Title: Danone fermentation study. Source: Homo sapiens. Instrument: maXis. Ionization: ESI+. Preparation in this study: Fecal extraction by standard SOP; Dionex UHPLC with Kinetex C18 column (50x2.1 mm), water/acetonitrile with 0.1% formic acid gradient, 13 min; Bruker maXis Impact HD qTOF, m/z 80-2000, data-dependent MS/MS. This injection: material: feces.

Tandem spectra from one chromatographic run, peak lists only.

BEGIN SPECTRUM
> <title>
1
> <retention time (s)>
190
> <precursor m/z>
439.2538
89.0586 -- 226
133.0843 -- 377
166.0890 -- 230
177.1101 -- 160
188.1054 -- 102
210.1201 -- 119
233.0778 -- 999
247.0833 -- 114
283.0261 -- 138
437.2288 -- 199
END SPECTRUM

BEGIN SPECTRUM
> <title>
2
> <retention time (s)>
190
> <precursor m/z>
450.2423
89.0584 -- 112
182.0494 -- 72
210.1150 -- 100
229.0730 -- 90
233.0783 -- 160
377.2313 -- 78
439.2339 -- 76
447.2101 -- 82
447.2582 -- 88
450.2414 -- 999
END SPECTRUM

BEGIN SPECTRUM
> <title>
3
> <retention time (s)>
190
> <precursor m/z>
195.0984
128.9576 -- 53
133.0898 -- 73
135.0446 -- 327
137.1382 -- 75
138.9839 -- 53
150.0800 -- 59
153.0253 -- 61
190.9605 -- 75
193.0777 -- 81
195.0998 -- 999
END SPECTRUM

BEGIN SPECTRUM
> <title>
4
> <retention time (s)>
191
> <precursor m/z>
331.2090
149.0594 -- 722
150.0637 -- 58
152.0488 -- 32
175.0690 -- 42
238.0815 -- 41
247.0970 -- 36
290.0456 -- 35
329.1546 -- 38
329.1938 -- 88
331.2099 -- 999
END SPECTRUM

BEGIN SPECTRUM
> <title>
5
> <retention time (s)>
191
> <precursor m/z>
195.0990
107.0836 -- 66
109.1006 -- 97
113.9641 -- 69
135.0444 -- 145
149.1337 -- 69
159.1183 -- 86
175.0517 -- 76
177.1256 -- 93
183.0763 -- 128
195.1001 -- 999
END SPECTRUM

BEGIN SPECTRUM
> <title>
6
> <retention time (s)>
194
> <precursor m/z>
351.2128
167.0457 -- 25
252.1174 -- 28
263.0914 -- 37
269.0195 -- 31
293.1324 -- 42
314.1589 -- 29
333.2085 -- 47
349.1612 -- 180
349.1995 -- 107
351.2129 -- 999
END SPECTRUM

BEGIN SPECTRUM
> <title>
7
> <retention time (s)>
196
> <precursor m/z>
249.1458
83.0828 -- 59
154.9464 -- 78
171.0682 -- 78
173.0378 -- 56
175.1087 -- 61
188.7819 -- 56
200.2373 -- 56
212.1406 -- 59
217.1301 -- 106
249.1462 -- 999
END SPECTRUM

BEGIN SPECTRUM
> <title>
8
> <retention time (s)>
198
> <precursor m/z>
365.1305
145.0988 -- 486
177.0956 -- 460
215.0222 -- 578
251.1242 -- 447
275.0868 -- 460
285.0583 -- 539
296.0717 -- 434
319.1465 -- 578
338.3743 -- 447
363.1704 -- 999
END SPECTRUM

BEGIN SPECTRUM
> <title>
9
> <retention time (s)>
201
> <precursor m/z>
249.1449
105.0310 -- 22
125.0966 -- 29
179.0679 -- 22
181.0176 -- 25
197.0140 -- 34
215.0355 -- 23
220.1060 -- 36
226.0795 -- 28
227.1127 -- 25
249.1450 -- 999
END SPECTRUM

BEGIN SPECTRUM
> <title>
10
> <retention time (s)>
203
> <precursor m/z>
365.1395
99.0846 -- 22
243.1003 -- 27
248.2090 -- 28
269.0209 -- 25
285.0645 -- 31
286.0568 -- 23
357.1292 -- 24
363.1836 -- 35
363.2133 -- 46
365.1369 -- 999
END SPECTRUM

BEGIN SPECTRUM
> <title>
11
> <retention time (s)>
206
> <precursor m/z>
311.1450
172.1246 -- 86
175.0737 -- 86
220.0596 -- 86
247.0791 -- 135
275.1648 -- 88
275.1993 -- 161
291.1590 -- 104
309.1392 -- 114
309.1710 -- 421
311.1452 -- 999
END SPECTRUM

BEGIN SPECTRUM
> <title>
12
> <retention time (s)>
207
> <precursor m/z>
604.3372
89.0591 -- 265
210.1217 -- 127
293.1394 -- 137
298.1660 -- 124
330.0945 -- 134
349.0925 -- 124
349.2020 -- 144
454.0531 -- 174
601.8777 -- 158
604.3354 -- 999
END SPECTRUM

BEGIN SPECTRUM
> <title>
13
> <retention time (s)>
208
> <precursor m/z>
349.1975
109.1014 -- 69
115.0374 -- 59
121.0999 -- 63
133.0761 -- 67
136.0882 -- 80
189.1268 -- 61
239.0436 -- 67
341.1829 -- 71
347.1433 -- 98
349.1971 -- 999
END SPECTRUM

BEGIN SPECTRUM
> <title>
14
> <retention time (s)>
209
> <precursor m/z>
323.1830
85.0611 -- 77
149.1287 -- 77
158.0120 -- 77
237.0643 -- 144
249.1461 -- 105
304.1185 -- 86
318.0854 -- 77
321.1373 -- 163
321.2473 -- 98
323.1802 -- 999
END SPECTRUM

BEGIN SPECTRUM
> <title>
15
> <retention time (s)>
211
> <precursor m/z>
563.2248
249.1103 -- 299
249.1427 -- 65
250.1128 -- 41
337.1024 -- 999
338.1075 -- 239
339.1125 -- 52
END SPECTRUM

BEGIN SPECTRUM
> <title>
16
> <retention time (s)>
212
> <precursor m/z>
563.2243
227.1252 -- 65
249.1085 -- 74
249.1515 -- 57
337.0629 -- 63
337.1036 -- 999
338.1056 -- 224
365.1370 -- 122
429.1916 -- 70
458.0114 -- 56
537.1262 -- 56
END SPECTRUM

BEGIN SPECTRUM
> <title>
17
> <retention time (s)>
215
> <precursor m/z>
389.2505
141.0939 -- 28
177.0890 -- 27
189.1082 -- 35
218.0808 -- 27
249.1234 -- 27
337.1758 -- 27
359.1849 -- 27
387.1477 -- 54
387.2356 -- 70
389.2502 -- 999
END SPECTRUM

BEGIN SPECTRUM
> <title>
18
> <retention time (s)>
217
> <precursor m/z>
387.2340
117.0674 -- 89
132.0940 -- 117
180.0603 -- 89
211.1466 -- 105
283.1378 -- 97
307.0970 -- 105
331.1910 -- 92
385.1558 -- 94
385.2261 -- 119
387.2357 -- 999
END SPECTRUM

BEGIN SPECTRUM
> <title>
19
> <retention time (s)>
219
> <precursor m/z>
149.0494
77.0375 -- 53
105.0334 -- 999
121.9698 -- 90
126.0244 -- 77
130.0284 -- 87
134.0925 -- 62
135.1055 -- 77
END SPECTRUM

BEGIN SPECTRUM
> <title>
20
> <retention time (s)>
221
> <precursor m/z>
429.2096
83.0834 -- 191
189.1043 -- 129
231.1395 -- 113
269.1359 -- 97
271.1191 -- 89
300.2418 -- 107
423.1974 -- 105
427.1070 -- 163
427.1906 -- 999
429.2133 -- 278
END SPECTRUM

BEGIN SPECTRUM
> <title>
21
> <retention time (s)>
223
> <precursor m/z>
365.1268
98.9949 -- 188
115.0712 -- 177
166.0824 -- 188
190.0841 -- 223
209.1260 -- 171
219.0973 -- 166
349.1939 -- 188
351.1838 -- 171
363.1735 -- 405
363.2155 -- 999
END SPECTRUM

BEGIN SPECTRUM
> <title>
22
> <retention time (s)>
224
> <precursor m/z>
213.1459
84.9614 -- 87
95.0507 -- 149
121.0614 -- 112
130.0847 -- 156
150.0602 -- 131
167.1017 -- 100
190.9653 -- 96
195.1199 -- 100
210.1003 -- 90
213.1432 -- 999
END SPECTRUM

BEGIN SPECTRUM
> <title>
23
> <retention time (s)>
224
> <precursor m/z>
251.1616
99.0731 -- 77
115.0741 -- 85
123.0744 -- 105
175.1061 -- 77
191.1008 -- 85
217.1148 -- 77
220.0905 -- 77
238.0750 -- 85
241.0578 -- 102
251.1597 -- 999
END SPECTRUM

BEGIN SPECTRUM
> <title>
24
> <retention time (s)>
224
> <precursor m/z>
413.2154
255.0902 -- 128
298.1023 -- 128
311.1378 -- 182
369.1458 -- 132
396.2260 -- 203
411.1168 -- 155
411.1578 -- 233
411.2311 -- 216
411.3436 -- 135
413.2148 -- 999
END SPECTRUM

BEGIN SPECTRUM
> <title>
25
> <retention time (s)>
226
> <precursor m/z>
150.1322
105.0343 -- 999
106.0348 -- 161
119.0166 -- 111
121.0407 -- 79
121.1014 -- 62
126.9989 -- 82
134.0832 -- 82
135.1062 -- 396
135.9921 -- 82
136.1031 -- 85
END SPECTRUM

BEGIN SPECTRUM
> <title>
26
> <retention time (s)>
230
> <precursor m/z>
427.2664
177.0236 -- 30
197.0122 -- 26
228.0591 -- 33
231.1351 -- 28
231.1827 -- 29
269.1161 -- 37
291.0809 -- 26
409.2324 -- 33
425.2213 -- 111
427.2672 -- 999
END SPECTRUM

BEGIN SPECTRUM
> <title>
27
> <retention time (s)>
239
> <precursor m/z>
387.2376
97.1005 -- 124
105.0336 -- 136
125.0987 -- 151
149.0663 -- 106
163.1172 -- 139
187.1235 -- 106
189.1112 -- 154
245.1187 -- 177
385.2662 -- 127
387.2412 -- 999
END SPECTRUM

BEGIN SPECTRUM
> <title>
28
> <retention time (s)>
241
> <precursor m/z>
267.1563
137.0945 -- 33
175.0080 -- 31
207.0673 -- 32
226.1010 -- 36
245.0488 -- 52
248.0907 -- 34
251.0410 -- 35
255.0050 -- 31
256.1089 -- 45
267.1544 -- 999
END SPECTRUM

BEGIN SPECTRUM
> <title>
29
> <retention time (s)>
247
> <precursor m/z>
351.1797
139.1123 -- 103
174.2042 -- 148
189.1163 -- 107
191.9757 -- 107
268.9323 -- 152
293.1382 -- 148
309.1240 -- 103
349.1473 -- 300
349.1974 -- 289
351.1811 -- 999
END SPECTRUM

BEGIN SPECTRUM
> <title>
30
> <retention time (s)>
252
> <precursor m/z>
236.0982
83.0874 -- 157
97.0996 -- 187
125.0928 -- 96
160.0570 -- 96
171.0333 -- 168
177.0876 -- 110
183.0346 -- 159
189.0459 -- 173
227.0551 -- 295
236.1000 -- 999
END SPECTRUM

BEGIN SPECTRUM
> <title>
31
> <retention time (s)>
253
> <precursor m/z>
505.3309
163.0717 -- 62
227.1284 -- 72
233.0688 -- 57
265.1304 -- 49
353.1031 -- 50
389.1165 -- 49
469.2434 -- 42
503.2627 -- 97
503.3003 -- 103
505.3376 -- 999
END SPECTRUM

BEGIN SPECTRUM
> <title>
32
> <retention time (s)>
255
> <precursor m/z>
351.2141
273.1863 -- 19
279.1357 -- 18
293.2024 -- 18
309.1389 -- 19
332.1026 -- 18
333.2011 -- 21
333.2521 -- 19
349.1548 -- 69
349.2023 -- 80
351.2131 -- 999
END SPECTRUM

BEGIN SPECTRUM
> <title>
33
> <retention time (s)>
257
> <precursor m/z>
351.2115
144.0609 -- 45
161.0987 -- 37
177.0877 -- 36
208.0551 -- 39
296.2255 -- 39
318.2774 -- 42
322.1295 -- 41
349.1520 -- 96
349.2009 -- 224
351.2128 -- 999
END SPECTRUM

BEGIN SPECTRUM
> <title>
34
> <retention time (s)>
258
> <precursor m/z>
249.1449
109.0687 -- 64
170.9943 -- 47
196.0026 -- 47
208.1368 -- 40
228.0601 -- 71
235.0881 -- 42
249.1477 -- 999
END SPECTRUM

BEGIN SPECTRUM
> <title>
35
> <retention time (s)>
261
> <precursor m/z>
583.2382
337.1047 -- 227
351.2065 -- 108
369.1951 -- 159
385.1856 -- 120
385.2090 -- 120
523.2125 -- 155
580.2877 -- 254
581.2932 -- 242
581.3575 -- 290
583.2405 -- 999
END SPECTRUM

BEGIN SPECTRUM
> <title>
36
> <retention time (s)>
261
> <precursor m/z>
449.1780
234.1954 -- 77
241.1416 -- 82
245.1354 -- 174
282.0382 -- 86
282.1650 -- 75
333.0875 -- 138
429.2545 -- 140
447.2368 -- 88
447.2779 -- 86
449.1836 -- 999
END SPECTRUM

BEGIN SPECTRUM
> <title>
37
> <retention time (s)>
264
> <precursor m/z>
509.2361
117.0715 -- 77
142.0354 -- 109
149.0583 -- 77
233.0788 -- 79
301.1671 -- 83
337.1045 -- 98
507.2498 -- 98
507.2865 -- 140
507.3381 -- 87
509.2354 -- 999
END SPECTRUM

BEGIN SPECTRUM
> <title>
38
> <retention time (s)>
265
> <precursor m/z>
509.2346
158.1164 -- 61
161.1358 -- 76
175.1460 -- 76
337.0981 -- 78
352.1805 -- 84
506.3372 -- 78
507.2004 -- 65
507.2540 -- 84
507.2964 -- 131
509.2368 -- 999
END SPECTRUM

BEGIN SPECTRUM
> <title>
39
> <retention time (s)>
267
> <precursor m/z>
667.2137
337.1042 -- 551
338.1084 -- 90
353.0484 -- 43
353.0984 -- 999
354.1009 -- 148
355.1104 -- 47
END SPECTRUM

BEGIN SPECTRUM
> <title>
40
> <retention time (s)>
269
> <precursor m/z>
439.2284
187.0648 -- 74
202.7878 -- 74
237.1573 -- 76
245.1227 -- 89
351.1670 -- 78
365.0139 -- 87
415.1692 -- 84
436.2816 -- 82
437.2466 -- 130
439.2291 -- 999
END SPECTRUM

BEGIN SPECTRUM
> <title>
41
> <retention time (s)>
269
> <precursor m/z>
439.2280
141.1234 -- 90
145.0861 -- 92
326.2047 -- 90
353.2269 -- 114
419.1059 -- 106
419.2716 -- 147
436.2783 -- 163
437.2144 -- 157
437.2570 -- 190
439.2308 -- 999
END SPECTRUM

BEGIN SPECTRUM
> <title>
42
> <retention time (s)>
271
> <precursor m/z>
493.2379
227.1322 -- 59
249.1113 -- 188
250.1174 -- 84
255.1817 -- 52
305.1011 -- 51
305.1323 -- 102
306.1388 -- 62
337.1038 -- 56
491.2645 -- 133
493.2410 -- 999
END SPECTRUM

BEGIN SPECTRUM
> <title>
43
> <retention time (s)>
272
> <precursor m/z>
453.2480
117.0917 -- 66
145.1269 -- 66
227.1282 -- 163
233.0752 -- 116
267.1189 -- 105
371.9627 -- 99
441.9916 -- 74
450.2488 -- 103
451.2399 -- 227
453.2478 -- 999
END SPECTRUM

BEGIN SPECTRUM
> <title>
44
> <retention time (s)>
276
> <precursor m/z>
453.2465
135.0443 -- 33
140.0703 -- 28
163.1135 -- 47
175.1273 -- 36
227.1301 -- 74
399.3348 -- 34
417.1378 -- 31
437.2620 -- 31
451.2710 -- 167
453.2447 -- 999
END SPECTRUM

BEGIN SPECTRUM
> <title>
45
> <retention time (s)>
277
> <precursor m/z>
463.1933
125.0985 -- 96
149.0616 -- 108
152.0509 -- 75
181.1263 -- 89
295.0575 -- 75
347.1110 -- 94
365.2207 -- 79
415.0968 -- 75
445.2689 -- 79
463.1958 -- 999
END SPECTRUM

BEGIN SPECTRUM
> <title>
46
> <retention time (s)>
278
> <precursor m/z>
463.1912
192.1099 -- 70
306.9165 -- 75
344.1192 -- 80
348.0715 -- 80
403.3911 -- 75
413.2147 -- 80
425.2969 -- 109
452.0977 -- 73
461.2513 -- 251
463.1916 -- 999
END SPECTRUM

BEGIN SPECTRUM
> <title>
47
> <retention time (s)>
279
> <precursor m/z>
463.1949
172.0193 -- 88
189.1118 -- 128
213.1160 -- 78
251.0864 -- 104
302.1100 -- 83
321.1375 -- 95
326.0523 -- 80
411.0349 -- 90
461.2547 -- 204
463.1941 -- 999
END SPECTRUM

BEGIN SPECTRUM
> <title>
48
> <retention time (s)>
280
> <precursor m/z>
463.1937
149.0544 -- 121
213.0052 -- 127
215.1448 -- 121
275.1596 -- 133
330.1623 -- 121
443.2654 -- 363
444.2667 -- 124
460.3384 -- 186
461.2556 -- 360
463.1909 -- 999
END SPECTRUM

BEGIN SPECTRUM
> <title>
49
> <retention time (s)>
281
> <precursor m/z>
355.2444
89.0630 -- 48
111.0841 -- 48
119.0866 -- 54
124.0526 -- 57
127.0096 -- 57
349.1823 -- 61
353.0981 -- 73
353.2033 -- 180
353.2332 -- 128
355.2477 -- 999
END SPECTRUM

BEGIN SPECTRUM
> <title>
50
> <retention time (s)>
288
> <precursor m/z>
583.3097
212.1055 -- 67
270.1808 -- 70
299.0972 -- 98
337.1013 -- 120
395.2087 -- 225
409.2238 -- 55
567.2901 -- 53
581.2545 -- 52
581.3377 -- 285
583.3123 -- 999
END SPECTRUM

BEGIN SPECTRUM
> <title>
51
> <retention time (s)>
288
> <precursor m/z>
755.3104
163.1113 -- 162
253.1588 -- 141
295.1619 -- 82
635.2815 -- 131
695.2897 -- 209
696.2837 -- 120
714.8802 -- 78
752.4324 -- 107
753.5046 -- 78
755.3145 -- 999
END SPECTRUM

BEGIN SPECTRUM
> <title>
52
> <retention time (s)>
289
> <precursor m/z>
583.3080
189.1079 -- 74
227.1328 -- 55
337.1052 -- 184
352.2245 -- 62
423.1935 -- 63
497.0387 -- 58
580.3530 -- 104
581.3069 -- 129
581.3661 -- 65
583.3124 -- 999
END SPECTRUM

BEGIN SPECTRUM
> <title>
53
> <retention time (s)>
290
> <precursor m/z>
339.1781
337.0636 -- 45
337.1039 -- 999
339.1784 -- 155
END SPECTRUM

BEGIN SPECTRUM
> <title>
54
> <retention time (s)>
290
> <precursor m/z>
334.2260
131.0832 -- 70
149.0596 -- 999
150.0651 -- 193
189.1184 -- 127
245.0608 -- 79
257.0904 -- 72
260.1487 -- 61
279.2352 -- 136
313.1403 -- 64
316.1226 -- 75
END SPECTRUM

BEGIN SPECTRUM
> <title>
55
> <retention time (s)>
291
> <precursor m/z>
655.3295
217.1197 -- 107
337.1060 -- 901
338.1049 -- 853
339.1057 -- 117
455.2243 -- 102
485.2439 -- 102
637.4566 -- 93
653.3161 -- 158
653.3557 -- 139
655.3270 -- 999
END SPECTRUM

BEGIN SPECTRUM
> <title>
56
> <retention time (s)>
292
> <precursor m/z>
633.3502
171.0995 -- 601
227.1284 -- 999
337.0995 -- 553
415.2410 -- 553
445.2355 -- 941
569.3176 -- 562
595.3439 -- 437
630.4734 -- 824
631.4884 -- 475
633.3479 -- 495
END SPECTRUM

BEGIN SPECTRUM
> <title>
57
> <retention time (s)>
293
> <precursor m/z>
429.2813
105.0684 -- 86
232.0898 -- 98
245.1403 -- 86
295.1963 -- 154
340.2795 -- 98
373.0834 -- 110
392.8675 -- 89
393.2849 -- 142
427.2103 -- 89
429.2809 -- 999
END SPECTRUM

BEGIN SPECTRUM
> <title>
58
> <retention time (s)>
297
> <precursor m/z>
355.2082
79.0560 -- 57
135.1147 -- 80
154.9462 -- 74
161.1329 -- 63
184.1405 -- 59
229.0769 -- 108
252.1073 -- 59
326.8874 -- 63
353.1944 -- 65
355.2086 -- 999
END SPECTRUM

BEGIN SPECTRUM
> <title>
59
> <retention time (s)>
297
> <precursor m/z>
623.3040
191.1057 -- 62
227.1298 -- 91
307.1829 -- 60
337.1078 -- 132
379.1335 -- 54
435.2173 -- 58
438.2305 -- 58
620.3169 -- 55
621.4160 -- 541
623.3012 -- 999
END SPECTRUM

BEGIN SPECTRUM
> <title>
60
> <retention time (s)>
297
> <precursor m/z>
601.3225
123.0819 -- 161
153.0897 -- 254
171.1009 -- 226
187.0970 -- 179
227.1258 -- 671
397.2210 -- 170
413.2141 -- 999
414.2232 -- 186
415.2322 -- 309
583.3116 -- 906
END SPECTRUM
